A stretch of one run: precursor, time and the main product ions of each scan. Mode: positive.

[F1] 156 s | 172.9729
strong (>30%): 138.956 134.946 116.932 120.953 116.977 133.980 157.008 128.109 150.013 136.949 132.906 140.947 148.018 156.962 159.078 155.158
medium (5-30%): 154.955 119.922

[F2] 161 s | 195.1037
strong (>30%): 120.953 138.954 174.971 87.941 140.966 156.965 108.079 134.940
medium (5-30%): 178.023 128.962 146.969 134.024 152.952 100.959 129.922 176.968 174.117

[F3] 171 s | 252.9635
strong (>30%): 216.938 234.944 198.933 152.960
medium (5-30%): 218.942 157.972 117.949 133.071 211.050 217.940 233.867 200.921 235.958 168.925 180.927 199.932 160.978 183.905

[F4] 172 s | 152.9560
strong (>30%): 116.932 118.928 134.942
medium (5-30%): 117.932

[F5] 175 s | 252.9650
strong (>30%): 218.935 234.953 198.935 158.927 216.944 200.935 203.937 199.910 145.919 149.911 116.927 199.932 180.923 177.914 183.913
medium (5-30%): 106.075 200.917 176.936

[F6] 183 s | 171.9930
strong (>30%): 116.931 138.954 99.995 156.963 90.907 120.951 125.072
medium (5-30%): 117.932 166.965 114.955

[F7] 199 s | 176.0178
strong (>30%): 138.952 92.067 156.961 116.979 113.995 140.959 106.998 122.956 111.002 158.957 160.076 150.953
medium (5-30%): 121.951 120.953 116.951 152.859

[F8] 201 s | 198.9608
strong (>30%): 156.963 120.956 174.977 138.953 138.960
medium (5-30%): 116.929 139.952 142.908 162.978 71.940 122.949 158.969 161.909 190.896 140.957 175.971 157.093 160.910

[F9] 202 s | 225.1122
strong (>30%): 166.957 138.966 156.977 121.949 135.104 114.958 184.973
medium (5-30%): 100.931 100.953 120.956 116.970 140.959 164.924 126.875 107.082 98.957

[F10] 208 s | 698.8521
strong (>30%): 204.086 640.531 604.077 623.917 516.278 637.372 655.136 517.273 629.343 366.137 617.822 588.279 605.433
medium (5-30%): 186.079 508.255 249.072 638.810 471.829

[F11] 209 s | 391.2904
strong (>30%): 149.023 379.024 352.871 310.873 226.086 268.742 331.109 344.845 119.054 153.029 177.095 110.073 147.078 181.058 182.905 268.060 230.075 301.896

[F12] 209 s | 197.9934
strong (>30%): 156.962 158.971 106.990 185.992 162.950 174.979 138.953 110.010 140.960 113.024 155.963 136.075 176.978 116.931 116.977 128.950 120.952
medium (5-30%): 167.070

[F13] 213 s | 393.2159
strong (>30%): 232.066 252.116 192.031 215.108 188.080 338.884 318.389 294.903 345.090 310.081 149.027 299.184 309.223 174.073 205.124 290.188 139.035 292.931

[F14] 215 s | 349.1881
strong (>30%): 347.382 105.075 220.853 129.102 262.898 288.830 189.060 266.060 282.777 114.106 253.074 293.087 258.979 257.252 267.162 292.107 183.064 184.089

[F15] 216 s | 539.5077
strong (>30%): 498.500 498.983 465.822 480.488 507.534 469.217 507.505 507.520 486.221 129.100 214.129 313.039 422.116 529.247 451.496 537.179 489.985 157.026

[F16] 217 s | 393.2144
strong (>30%): 393.210
medium (5-30%): 125.043 258.892 132.120 303.142 268.230 288.087 220.058 232.063 233.134 230.063 317.169 149.035 150.025 185.052 290.894 336.105 206.069

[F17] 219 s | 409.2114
strong (>30%): 407.187 391.187 228.075 338.847 71.089 291.869 364.013 331.864 165.057 217.104 135.118 191.926 108.028 302.363 376.077 285.256 209.111 303.107

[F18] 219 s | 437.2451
strong (>30%): 150.951 243.125 271.995 313.025 233.007 120.079 352.397 391.123 408.734 359.875 323.130 351.224 324.921 379.865 257.178 286.130 340.094 153.048

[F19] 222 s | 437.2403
strong (>30%): 266.248 226.062 266.050 289.013 252.059 289.172 278.868 307.943 268.862 309.188 315.176 306.056 315.873 310.018 256.129 292.093 355.801 421.238

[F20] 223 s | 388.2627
strong (>30%): 205.132 206.141 289.900 350.878 205.081 269.114
medium (5-30%): 202.063 240.065 275.082 196.015 113.060 243.063 97.034 152.950 216.085 245.102 45.992 171.095

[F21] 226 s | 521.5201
strong (>30%): 385.132 404.356 451.496 357.895 188.911 407.086 395.987 490.109 281.056 324.825 395.453 133.083 460.148 281.100 309.955 519.145 470.788 457.935

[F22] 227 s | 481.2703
strong (>30%): 370.401 335.070 388.886 347.809 293.016 344.040 479.282 130.044 281.023 337.106 379.186 116.091 165.021 234.071 248.056 361.852 442.295 319.722

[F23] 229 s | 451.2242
strong (>30%): 393.206 119.050 201.046 449.199 236.930 249.157 310.109 277.116 300.097 331.209 195.043 348.013 404.056 430.884 378.060 194.921 221.987 325.068

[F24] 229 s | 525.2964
strong (>30%): 525.291
medium (5-30%): 62.082 380.890 356.158 303.163 219.061 232.102 180.069 226.155 459.153 337.087 408.863 382.122 272.067 309.146 321.126 469.135 523.093

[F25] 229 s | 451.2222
strong (>30%): 451.219
medium (5-30%): 303.138 449.233 393.212 391.198 334.134 287.877 245.077 325.406 412.852 355.099 394.215 263.014 275.118 341.236 89.972 366.082 435.033

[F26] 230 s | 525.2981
strong (>30%): 365.149 451.999 435.232 397.346 404.828 222.123 433.793 331.175 271.096 298.069 380.901 212.098 415.112 417.073 388.949 232.105 285.078 311.027

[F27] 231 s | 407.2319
strong (>30%): 329.269 143.854 215.035 296.878 390.143 327.873 373.106 350.892 255.108 353.844 363.872 124.024 216.093 237.098 152.036 201.102 205.130 339.221

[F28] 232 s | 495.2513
strong (>30%): 495.244
medium (5-30%): 401.080 151.070 407.700 316.134 130.083 468.781 493.224 360.887 444.146 450.312 272.885 492.305 275.125 436.096 274.092 382.102 493.272

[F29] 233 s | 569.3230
strong (>30%): 445.864 484.883 500.972 127.095 483.749 217.095 396.660 341.115 278.058 129.102 162.066 505.266 534.065 187.115 465.156 469.114 339.100 521.155

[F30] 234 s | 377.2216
strong (>30%): 343.217 198.205 228.063 194.110 205.195 258.956 352.086 252.916 313.208 132.047 146.059 171.110 235.135 240.068 276.113 299.191 303.041 171.056

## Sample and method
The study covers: Acropora, Porites
Instrument: maXis
Study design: Coral holobionts on remote reef islands were sampled along transects across the interface with competing algae or other corals. Samples A to E run from coral, through the interaction zone, into the competitor. The study tests how self versus non-self interactions change the coral metabolome.
Preparation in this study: Tissue discs extracted in 70% methanol/30% water; Bruker maXis qTOF, water-acetonitrile gradient with 0.1% formic acid, 0.5 ml/min, positive mode data-dependent MS/MS.
Method: maXis qTOF positive mode
Setting: Vostok island
Material: coral or algae tissue disc
Extract: 70% methanol
Transect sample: A
Title: Southern Line Islands Coral Interactions metabolome
Accession: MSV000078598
